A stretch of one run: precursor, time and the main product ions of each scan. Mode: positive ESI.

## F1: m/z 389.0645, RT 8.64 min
116.969 (354), 134.978 (50), 195.036 (999), 371.054 (185), 389.065 (54)

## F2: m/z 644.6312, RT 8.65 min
252.278 (33), 264.268 (90), 264.280 (42), 278.285 (271), 278.307 (15), 296.295 (20), 614.621 (29), 626.590 (29), 626.629 (110), 644.630 (999)

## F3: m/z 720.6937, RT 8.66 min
59.068 (56), 59.076 (94), 184.069 (132), 369.345 (94), 579.534 (999), 579.561 (157), 720.701 (743)

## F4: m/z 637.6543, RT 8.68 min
250.254 (36), 251.255 (31), 264.267 (276), 265.272 (181), 282.280 (48), 601.614 (95), 619.621 (999)

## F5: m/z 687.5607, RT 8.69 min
161.135 (148), 257.224 (93), 319.247 (647), 368.196 (196), 369.351 (999), 493.486 (97), 573.464 (105), 636.387 (184), 669.559 (251), 670.425 (113)

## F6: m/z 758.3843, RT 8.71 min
184.074 (390), 281.050 (58), 429.087 (18), 503.113 (27), 758.385 (999)

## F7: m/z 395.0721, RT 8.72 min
98.939 (53), 140.986 (160), 159.003 (90), 201.044 (999), 233.988 (44), 294.010 (49), 395.072 (685)

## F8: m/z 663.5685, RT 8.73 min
262.256 (82), 264.268 (139), 369.356 (196), 439.205 (204), 495.260 (241), 551.324 (504), 607.388 (304), 645.567 (239), 645.636 (344), 663.572 (999)

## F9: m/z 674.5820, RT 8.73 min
562.432 (19), 674.588 (999)

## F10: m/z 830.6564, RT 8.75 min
116.969 (33), 184.073 (999), 185.077 (53), 195.035 (528), 618.619 (63), 636.544 (37), 647.508 (50), 771.510 (64), 828.048 (30)

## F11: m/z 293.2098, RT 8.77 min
116.974 (44), 146.875 (245), 146.888 (75), 148.887 (125), 232.983 (188), 237.112 (126), 250.992 (65), 293.212 (999)

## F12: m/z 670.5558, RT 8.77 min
670.487 (53), 670.522 (131), 670.545 (466), 670.570 (368), 670.611 (432), 670.655 (999)

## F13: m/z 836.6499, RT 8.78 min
184.072 (32), 361.272 (140), 476.388 (70), 550.412 (13), 642.589 (14), 642.617 (162), 642.645 (54), 653.625 (44), 777.602 (118), 836.649 (999)

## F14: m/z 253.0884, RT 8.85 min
59.064 (428), 116.969 (770), 134.979 (62), 152.989 (35), 195.036 (999), 253.090 (98)

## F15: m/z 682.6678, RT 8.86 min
300.291 (43), 383.313 (115), 385.348 (227), 409.332 (89), 437.363 (37), 577.514 (68), 646.648 (44), 646.684 (45), 664.665 (465), 682.666 (999)

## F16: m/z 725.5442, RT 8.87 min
146.981 (20), 357.207 (164), 369.353 (12), 370.354 (34), 531.290 (33), 665.487 (11), 666.449 (16), 666.489 (27), 666.504 (37), 725.549 (999)

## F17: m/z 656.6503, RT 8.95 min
291.113 (41), 309.045 (45), 347.177 (86), 441.292 (108), 591.366 (34), 591.401 (43), 608.627 (40), 638.634 (37), 647.458 (535), 656.649 (999)

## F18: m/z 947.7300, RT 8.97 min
184.074 (24), 503.371 (638), 947.728 (999)

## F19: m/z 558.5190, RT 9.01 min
130.161 (185), 165.091 (263), 166.096 (33), 556.747 (30), 558.524 (999)

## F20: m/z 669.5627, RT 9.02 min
147.115 (54), 369.353 (501), 669.559 (999)

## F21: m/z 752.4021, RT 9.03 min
695.360 (47), 711.380 (999), 752.408 (195)

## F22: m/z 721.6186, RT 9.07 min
59.063 (59), 59.075 (24), 184.074 (78), 370.381 (20), 397.279 (231), 451.240 (179), 580.536 (226), 721.619 (999)

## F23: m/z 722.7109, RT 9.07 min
59.063 (143), 425.358 (12), 451.214 (19), 452.229 (24), 579.540 (25), 581.535 (18), 687.621 (12), 692.484 (16), 705.562 (12), 722.714 (999)

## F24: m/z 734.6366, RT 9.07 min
184.074 (311), 369.344 (86), 374.987 (69), 437.367 (214), 461.355 (291), 547.453 (63), 575.504 (360), 676.567 (174), 717.618 (72), 734.629 (999)

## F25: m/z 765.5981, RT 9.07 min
184.072 (45), 186.080 (21), 485.362 (43), 579.541 (113), 580.539 (477), 765.603 (999)

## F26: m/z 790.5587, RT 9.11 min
184.073 (404), 605.553 (35), 697.322 (20), 702.471 (46), 731.499 (46), 754.534 (51), 756.552 (290), 772.548 (417), 773.558 (22), 790.565 (999)

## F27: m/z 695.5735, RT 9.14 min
135.117 (15), 147.116 (17), 229.192 (18), 309.240 (27), 327.238 (64), 369.351 (268), 449.425 (14), 579.531 (26), 580.535 (438), 695.578 (999)

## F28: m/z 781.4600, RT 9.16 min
184.073 (93), 587.065 (89), 598.487 (84), 721.461 (27), 722.472 (128), 722.505 (44), 735.547 (30), 746.631 (50), 779.116 (26), 781.460 (999)

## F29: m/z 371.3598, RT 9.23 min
116.968 (477), 118.986 (46), 184.855 (52), 192.903 (44), 195.036 (963), 268.950 (93), 286.964 (44), 310.999 (118), 329.008 (318), 371.358 (999)

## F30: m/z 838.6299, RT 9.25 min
184.073 (61), 543.438 (66), 655.620 (77), 761.503 (401), 773.537 (291), 779.608 (128), 791.553 (217), 820.559 (72), 821.669 (217), 838.635 (999)

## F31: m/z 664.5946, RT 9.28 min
369.350 (999), 377.244 (109), 440.204 (135), 496.275 (125), 552.338 (198), 608.387 (268), 629.541 (353), 629.569 (61), 647.548 (153), 647.567 (154)

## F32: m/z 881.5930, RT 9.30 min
116.968 (35), 195.035 (90), 217.016 (77), 319.226 (94), 599.508 (159), 687.570 (999), 807.423 (38), 821.464 (39), 881.599 (429)

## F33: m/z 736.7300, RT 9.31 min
179.001 (126), 431.279 (214), 437.360 (225), 439.380 (110), 463.374 (191), 575.506 (207), 701.577 (425), 718.611 (125), 719.585 (91), 736.727 (999)

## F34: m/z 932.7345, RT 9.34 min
597.492 (16), 613.484 (25), 621.487 (199), 623.502 (199), 631.500 (36), 633.501 (23), 647.503 (16), 895.715 (19), 915.704 (113), 932.742 (999)

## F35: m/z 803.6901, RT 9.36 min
184.072 (131), 221.047 (178), 431.275 (90), 473.330 (247), 701.570 (107), 743.619 (697), 785.591 (165), 785.662 (286), 785.694 (62), 803.681 (999)

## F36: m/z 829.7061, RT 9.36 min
59.063 (27), 184.072 (49), 217.018 (35), 549.419 (13), 563.414 (19), 635.518 (16), 646.480 (31), 770.474 (18), 827.052 (22), 829.704 (999)

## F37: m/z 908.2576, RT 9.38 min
341.027 (46), 355.067 (43), 357.066 (59), 429.084 (104), 430.087 (65), 431.075 (57), 597.486 (55), 599.499 (65), 891.692 (45), 908.258 (999)

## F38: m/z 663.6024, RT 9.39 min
135.115 (35), 147.116 (41), 161.132 (66), 277.215 (148), 295.226 (289), 369.351 (999), 495.266 (62), 551.322 (45), 607.389 (49)

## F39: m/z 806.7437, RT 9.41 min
184.073 (792), 264.268 (110), 502.493 (131), 575.500 (76), 623.495 (135), 743.448 (76), 747.477 (145), 747.502 (76), 771.641 (77), 806.737 (999)

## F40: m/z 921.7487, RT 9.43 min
577.515 (8), 617.513 (22), 627.544 (7), 639.478 (7), 639.503 (16), 685.507 (7), 685.555 (123), 836.589 (6), 918.840 (7), 921.745 (999)

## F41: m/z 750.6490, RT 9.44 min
88.080 (364), 451.386 (488), 453.390 (367), 479.411 (189), 493.426 (383), 522.529 (263), 575.510 (207), 715.585 (999), 732.716 (233), 733.587 (350)

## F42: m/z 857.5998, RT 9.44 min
116.969 (80), 134.982 (44), 195.035 (963), 762.508 (69), 774.548 (42), 792.551 (43), 817.603 (47), 857.599 (999)

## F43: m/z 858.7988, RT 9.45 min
184.073 (78), 195.036 (617), 196.039 (79), 547.469 (999), 549.489 (257), 573.485 (91), 575.499 (302), 763.501 (67), 793.560 (76), 841.690 (308)

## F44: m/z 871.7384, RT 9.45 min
195.036 (43), 277.217 (98), 559.466 (12), 577.517 (196), 589.482 (235), 589.516 (17), 615.496 (298), 853.720 (21), 854.688 (14), 871.732 (999)

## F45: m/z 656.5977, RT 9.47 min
271.226 (52), 281.013 (87), 309.040 (82), 309.054 (63), 309.081 (56), 369.352 (999), 369.379 (153), 591.373 (370), 639.569 (100), 656.595 (81)

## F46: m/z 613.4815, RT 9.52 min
133.102 (37), 161.135 (29), 195.034 (143), 217.019 (27), 217.192 (71), 235.204 (56), 365.278 (52), 379.294 (27), 419.286 (46), 613.478 (999)

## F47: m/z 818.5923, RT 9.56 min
184.074 (321), 355.060 (37), 649.464 (21), 730.497 (19), 759.543 (22), 760.601 (25), 782.573 (28), 784.583 (310), 800.577 (481), 818.598 (999)

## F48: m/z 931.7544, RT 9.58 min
59.063 (200), 486.360 (151), 487.369 (82), 599.500 (999), 601.510 (304), 601.544 (208), 603.545 (176), 820.513 (75), 846.675 (320), 880.588 (77)

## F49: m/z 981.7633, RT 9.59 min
281.051 (72), 429.091 (60), 429.372 (101), 430.091 (87), 786.597 (97), 787.599 (253), 896.674 (48), 921.678 (85), 964.738 (89), 981.768 (999)

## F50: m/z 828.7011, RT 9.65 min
531.438 (115), 548.532 (51), 571.480 (54), 573.485 (101), 599.500 (178), 601.509 (47), 645.474 (53), 769.476 (47), 811.666 (59), 828.703 (999)

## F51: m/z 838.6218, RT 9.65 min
184.074 (22), 537.262 (17), 573.484 (33), 655.600 (28), 761.504 (218), 773.540 (195), 779.606 (19), 791.549 (106), 821.595 (31), 838.630 (999)

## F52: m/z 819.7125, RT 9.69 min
184.074 (121), 519.431 (68), 521.453 (89), 522.452 (90), 602.509 (68), 785.589 (144), 801.571 (93), 801.595 (140), 802.712 (82), 819.712 (999)

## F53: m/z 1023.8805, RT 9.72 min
184.073 (140), 195.037 (15), 645.491 (7), 741.620 (18), 767.637 (14), 941.733 (7), 971.698 (12), 1020.453 (9), 1020.503 (6), 1023.882 (999)

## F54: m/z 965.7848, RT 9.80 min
427.358 (22), 429.372 (166), 445.365 (88), 599.491 (23), 771.653 (196), 845.547 (37), 905.662 (37), 923.695 (29), 947.706 (124), 965.785 (999)

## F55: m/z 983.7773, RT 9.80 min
59.065 (20), 597.497 (21), 789.610 (44), 898.697 (181), 901.723 (16), 920.594 (19), 923.611 (26), 923.708 (219), 925.710 (142), 983.781 (999)

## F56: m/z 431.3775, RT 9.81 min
116.969 (269), 134.978 (45), 195.036 (760), 237.083 (999), 431.379 (212)

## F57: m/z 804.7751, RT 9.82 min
505.423 (124), 507.441 (164), 522.522 (474), 540.529 (144), 547.469 (160), 575.504 (293), 603.536 (253), 744.622 (148), 786.765 (259), 804.780 (999)

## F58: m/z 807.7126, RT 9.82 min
59.062 (30), 184.072 (231), 185.076 (31), 509.467 (26), 523.526 (40), 748.500 (79), 748.548 (63), 790.630 (24), 805.035 (33), 807.719 (999)

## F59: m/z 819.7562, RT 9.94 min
520.443 (499), 522.460 (631), 524.475 (677), 545.458 (441), 546.459 (999), 548.473 (375), 574.491 (728), 575.505 (386), 576.507 (931), 802.700 (391)

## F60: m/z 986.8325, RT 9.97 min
59.063 (137), 133.985 (75), 589.478 (51), 869.729 (62), 900.735 (39), 901.714 (795), 926.728 (999), 928.737 (244), 928.833 (53), 983.667 (53)

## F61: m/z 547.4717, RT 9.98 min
121.100 (9), 123.118 (9), 195.035 (6), 264.271 (28), 265.270 (14), 305.143 (100), 427.006 (39), 547.468 (999)

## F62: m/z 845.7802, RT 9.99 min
546.459 (607), 547.470 (549), 548.474 (999), 549.486 (421), 550.490 (790), 572.474 (616), 574.489 (620), 600.506 (584), 602.520 (732), 828.713 (664)

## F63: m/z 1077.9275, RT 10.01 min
184.073 (141), 643.476 (7), 645.480 (8), 793.661 (9), 795.671 (30), 797.697 (6), 883.729 (8), 925.722 (146), 1059.930 (7), 1077.928 (999)

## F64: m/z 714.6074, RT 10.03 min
147.117 (36), 243.210 (41), 259.242 (52), 367.327 (37), 369.351 (999), 369.375 (201), 385.347 (77), 714.609 (430)

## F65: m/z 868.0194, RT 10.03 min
261.222 (214), 313.276 (106), 541.458 (86), 577.511 (156), 579.530 (134), 580.532 (200), 597.481 (310), 599.492 (91), 853.674 (81), 853.723 (999)

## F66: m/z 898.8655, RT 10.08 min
597.484 (148), 598.490 (422), 599.496 (671), 600.505 (773), 601.510 (999), 602.521 (532), 603.524 (573), 863.737 (102), 881.749 (862), 895.926 (58)

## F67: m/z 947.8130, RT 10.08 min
599.502 (99), 600.504 (177), 601.518 (619), 602.523 (999), 626.524 (62), 647.502 (129), 648.506 (292), 649.519 (149), 650.521 (327), 930.762 (365)

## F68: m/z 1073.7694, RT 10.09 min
116.968 (46), 195.036 (847), 625.521 (48), 1073.772 (999)

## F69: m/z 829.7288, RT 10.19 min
184.072 (73), 185.074 (15), 261.219 (40), 499.445 (14), 551.503 (79), 573.489 (142), 601.510 (31), 811.699 (23), 811.724 (56), 829.718 (999)

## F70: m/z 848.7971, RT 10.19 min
548.474 (236), 549.481 (502), 550.490 (494), 551.494 (643), 553.511 (291), 574.489 (705), 575.494 (999), 576.506 (454), 577.508 (480), 831.732 (236)

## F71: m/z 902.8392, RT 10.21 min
599.504 (71), 600.510 (219), 601.507 (480), 602.515 (846), 603.521 (999), 604.527 (991), 605.529 (593), 867.754 (78), 884.844 (146), 885.766 (557)

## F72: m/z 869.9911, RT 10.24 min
263.264 (177), 264.267 (355), 265.268 (200), 588.599 (828), 589.602 (663), 591.521 (199), 599.497 (367), 600.508 (401), 601.490 (335), 857.778 (999)

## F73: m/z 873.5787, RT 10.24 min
573.488 (251), 574.491 (325), 575.503 (782), 576.507 (999), 577.518 (279), 578.519 (309), 599.503 (612), 600.506 (874), 602.521 (164), 856.747 (490)

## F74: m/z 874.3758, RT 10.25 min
573.486 (176), 574.491 (277), 575.503 (428), 576.505 (999), 577.516 (205), 578.524 (348), 599.504 (289), 600.507 (755), 602.520 (166), 856.747 (367)

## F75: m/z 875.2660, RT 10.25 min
574.494 (242), 575.496 (462), 576.505 (748), 577.509 (999), 578.520 (322), 579.526 (310), 599.502 (171), 600.505 (557), 601.512 (667), 857.749 (473)

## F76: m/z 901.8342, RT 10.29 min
577.508 (107), 599.497 (167), 600.501 (490), 601.508 (768), 602.517 (999), 603.524 (887), 604.530 (902), 605.541 (369), 606.541 (310), 884.768 (840)

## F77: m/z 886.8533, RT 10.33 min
587.503 (356), 589.518 (999), 591.533 (87), 599.503 (578), 601.518 (312), 603.532 (34), 613.518 (41), 851.746 (31), 869.757 (320)

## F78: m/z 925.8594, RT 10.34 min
577.517 (311), 578.521 (486), 603.534 (319), 604.537 (547), 625.518 (402), 626.522 (835), 628.536 (320), 651.534 (308), 652.537 (753), 908.776 (999)

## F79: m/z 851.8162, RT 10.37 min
549.484 (175), 551.498 (573), 552.503 (371), 553.510 (492), 554.511 (386), 575.502 (386), 576.507 (409), 577.509 (999), 578.512 (803), 580.527 (130)

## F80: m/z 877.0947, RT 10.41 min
575.502 (309), 576.506 (768), 577.510 (971), 578.521 (737), 579.524 (777), 601.518 (284), 602.522 (809), 603.525 (999), 605.540 (61), 859.766 (266)

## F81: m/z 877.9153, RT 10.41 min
575.501 (121), 576.505 (480), 577.509 (887), 578.516 (999), 579.524 (774), 580.527 (522), 602.521 (464), 603.525 (915), 604.528 (758), 860.767 (229)

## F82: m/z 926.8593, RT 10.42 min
601.517 (471), 603.532 (568), 604.537 (962), 605.540 (999), 624.504 (270), 625.510 (330), 627.531 (621), 628.537 (217), 629.546 (671), 909.780 (742)

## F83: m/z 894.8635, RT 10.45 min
262.252 (20), 264.268 (137), 392.385 (10), 544.504 (6), 602.516 (8), 612.606 (29), 614.517 (8), 614.622 (173), 829.665 (11), 894.861 (999)

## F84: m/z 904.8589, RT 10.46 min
600.504 (67), 601.510 (204), 602.514 (415), 603.523 (776), 604.528 (990), 605.536 (999), 606.543 (702), 607.547 (474), 630.545 (42), 887.789 (442)

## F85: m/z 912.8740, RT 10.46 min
264.268 (143), 591.534 (978), 599.503 (204), 601.518 (161), 613.519 (361), 614.622 (157), 615.534 (344), 625.518 (279), 894.863 (999), 895.773 (345)

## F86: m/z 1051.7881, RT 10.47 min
116.971 (79), 168.985 (48), 195.036 (999), 730.527 (44), 893.751 (146), 905.758 (86), 907.764 (82), 1000.796 (39), 1000.825 (52), 1016.836 (54)

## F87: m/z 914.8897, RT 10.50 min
601.517 (935), 603.531 (92), 615.533 (999), 617.548 (920), 632.632 (526), 634.649 (214), 650.643 (171), 896.875 (354), 897.786 (348), 905.755 (119)

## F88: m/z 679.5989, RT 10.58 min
159.138 (18), 244.213 (15), 297.257 (8), 311.255 (199), 311.282 (34), 369.350 (37), 381.341 (29), 382.358 (81), 384.382 (76), 679.605 (999)

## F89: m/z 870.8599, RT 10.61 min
215.181 (10), 236.239 (10), 243.212 (14), 264.268 (152), 369.351 (38), 392.393 (11), 573.496 (15), 586.588 (11), 614.621 (176), 870.863 (999)

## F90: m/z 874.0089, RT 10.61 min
264.266 (146), 265.269 (204), 574.486 (142), 575.501 (588), 576.506 (999), 599.501 (282), 600.502 (610), 602.530 (181), 616.629 (176), 856.747 (317)

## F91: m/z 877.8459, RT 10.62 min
575.503 (105), 576.507 (200), 577.518 (635), 578.521 (999), 579.533 (101), 580.537 (186), 603.534 (421), 604.538 (826), 860.776 (61), 875.013 (37)

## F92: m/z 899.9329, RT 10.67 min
599.500 (152), 600.507 (239), 601.515 (83), 602.524 (84), 614.609 (71), 626.524 (76), 881.838 (96), 896.774 (999), 896.867 (91), 899.932 (65)

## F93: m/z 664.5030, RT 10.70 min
369.351 (999), 439.202 (329), 495.266 (197), 496.265 (994), 551.318 (276), 552.326 (346), 608.389 (242), 629.542 (689), 646.623 (299), 647.563 (150)

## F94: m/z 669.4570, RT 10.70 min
161.132 (46), 369.202 (37), 369.349 (296), 370.355 (999), 371.359 (999), 372.364 (208), 372.387 (60)

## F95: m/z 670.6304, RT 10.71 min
135.114 (43), 136.120 (55), 180.186 (41), 217.192 (36), 369.352 (297), 370.353 (581), 371.357 (999), 372.363 (859), 373.366 (328), 670.628 (690)

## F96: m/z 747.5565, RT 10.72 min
147.118 (17), 175.147 (14), 185.082 (16), 273.256 (15), 313.295 (15), 319.194 (283), 337.204 (18), 369.353 (261), 379.214 (118), 747.559 (999)

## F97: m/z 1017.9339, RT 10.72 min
369.351 (338), 729.655 (14), 737.690 (20), 1000.838 (10), 1017.935 (999)

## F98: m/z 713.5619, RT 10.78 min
369.351 (227), 371.361 (19), 615.501 (146), 653.367 (50), 713.562 (999)

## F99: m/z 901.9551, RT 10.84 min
599.499 (153), 600.512 (195), 601.516 (598), 602.520 (999), 603.539 (254), 604.535 (643), 883.751 (75), 883.774 (281), 884.782 (205), 884.814 (100)

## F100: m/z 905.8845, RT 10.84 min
578.522 (38), 603.534 (393), 604.538 (787), 605.551 (516), 606.554 (999), 607.564 (76), 608.569 (140), 632.568 (64), 888.811 (46)

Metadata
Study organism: Homo sapiens/Rattus norvegicus
Study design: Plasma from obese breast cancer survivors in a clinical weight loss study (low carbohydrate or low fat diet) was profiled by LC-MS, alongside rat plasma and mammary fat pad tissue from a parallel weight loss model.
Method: QTOF positive mode
Data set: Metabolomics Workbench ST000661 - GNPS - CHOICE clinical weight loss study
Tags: Metabolomics Workbench, ST000661, MS analysis
MassIVE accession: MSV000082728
